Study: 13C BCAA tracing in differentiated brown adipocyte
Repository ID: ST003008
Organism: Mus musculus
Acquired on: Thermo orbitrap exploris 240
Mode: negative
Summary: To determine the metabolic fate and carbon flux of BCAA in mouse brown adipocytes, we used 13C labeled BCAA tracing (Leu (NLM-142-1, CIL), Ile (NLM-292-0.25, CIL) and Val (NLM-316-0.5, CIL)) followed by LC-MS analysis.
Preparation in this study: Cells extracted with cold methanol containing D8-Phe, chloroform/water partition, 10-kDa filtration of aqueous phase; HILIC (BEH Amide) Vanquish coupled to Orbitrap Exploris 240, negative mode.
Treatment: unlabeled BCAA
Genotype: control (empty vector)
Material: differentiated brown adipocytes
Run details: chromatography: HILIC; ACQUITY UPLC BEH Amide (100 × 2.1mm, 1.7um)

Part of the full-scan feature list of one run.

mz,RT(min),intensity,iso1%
114.0197,2.86,2.1e5,-
244.0408,2.86,1.1e5,-
280.9231,2.86,9.4e4,-
256.9633,2.86,8.9e4,-
214.0291,2.86,8.0e4,-
237.0617,2.87,4.9e5,13
481.2574,2.87,2.5e5,-
483.2730,2.87,1.4e5,-
308.0084,2.87,9.8e4,-
338.0415,2.87,9.6e4,-
202.0739,2.89,5.1e5,-
176.0023,2.89,4.1e5,-
163.0401,2.89,2.2e5,-
289.1018,2.89,1.3e5,-
199.0109,2.89,1.1e5,-
85.0660,2.89,7.9e4,-
171.9864,2.90,1.0e6,-
195.0875,2.90,5.4e5,-
203.0860,2.90,2.8e5,-
113.9913,2.90,1.6e5,-
228.1607,2.90,1.4e5,-
365.1172,2.90,1.2e5,-
156.0052,2.90,8.0e4,-
115.0037,2.91,5.3e5,-
202.0634,2.91,1.2e5,-
253.0315,2.91,1.1e5,-
84.0091,2.93,3.0e5,-
418.0689,2.93,1.6e5,-
127.0014,2.93,1.5e5,-
212.0412,2.93,7.8e4,-
163.0612,2.94,7.0e5,-
144.9674,2.94,4.3e5,-
307.0299,2.94,3.0e5,-
113.9913,2.94,1.6e5,-
87.0310,2.94,1.0e5,-
171.1027,2.94,7.6e4,-
283.1037,2.96,1.0e6,11
345.0935,2.96,4.4e5,20
244.9981,2.96,2.4e5,-
309.1194,2.96,1.9e5,-
251.0775,2.96,1.2e5,-
165.0054,2.96,1.2e5,-
258.0831,2.96,1.1e5,-
327.1664,2.96,8.8e4,-
231.0642,2.97,1.0e6,8
73.0295,2.97,8.4e5,-
149.0278,2.97,3.0e5,-
279.0100,2.97,1.4e5,-
198.0287,2.97,1.2e5,-
184.9858,2.97,9.2e4,-
366.9865,2.97,7.9e4,-
116.9286,2.99,9.7e5,-
282.0094,2.99,3.3e5,-
240.0362,2.99,3.1e5,-
241.9684,2.99,1.2e5,-
241.0930,2.99,8.4e4,-
218.9887,2.99,8.0e4,-
320.0738,3.00,7.2e5,13
293.0548,3.00,3.8e5,10
239.9702,3.00,2.6e5,-
203.0869,3.00,1.5e5,-
251.0151,3.00,1.1e5,-
213.0744,3.00,1.1e5,-
173.0819,3.00,1.1e5,-
257.0781,3.01,7.4e5,-
143.0714,3.01,1.1e5,-
256.2364,3.01,8.7e4,-
154.0259,3.01,8.0e4,-
317.0993,3.03,1.6e5,-
332.1467,3.03,1.1e5,-
184.9380,3.03,8.5e4,-
91.0400,3.04,1.3e5,-
72.0091,3.04,9.9e4,-
177.0405,3.05,6.8e5,-
159.0299,3.05,5.3e5,-
199.0589,3.05,2.1e5,-
227.0538,3.05,1.8e5,-
129.0194,3.07,2.1e5,-
295.1036,3.07,1.9e5,-
267.1086,3.07,1.3e5,-
434.9914,3.07,1.3e5,-
262.0569,3.07,1.0e5,-
254.9612,3.07,9.4e4,-
204.0666,3.08,8.7e5,13
135.9452,3.08,6.3e5,-
99.0088,3.08,4.0e5,-
267.0908,3.08,1.3e5,-
199.0382,3.08,1.0e5,-
232.9248,3.10,1.7e5,-
365.1173,3.10,1.0e5,-
417.1101,3.10,9.2e4,-
271.0760,3.10,8.0e4,-
370.1076,3.11,7.4e5,17
164.0214,3.11,2.5e5,-
245.1032,3.11,1.9e5,-
223.0201,3.11,1.4e5,-
193.0256,3.11,8.0e4,-
287.0862,3.12,6.7e5,15
117.0194,3.12,5.4e5,-
389.1150,3.12,2.2e5,16
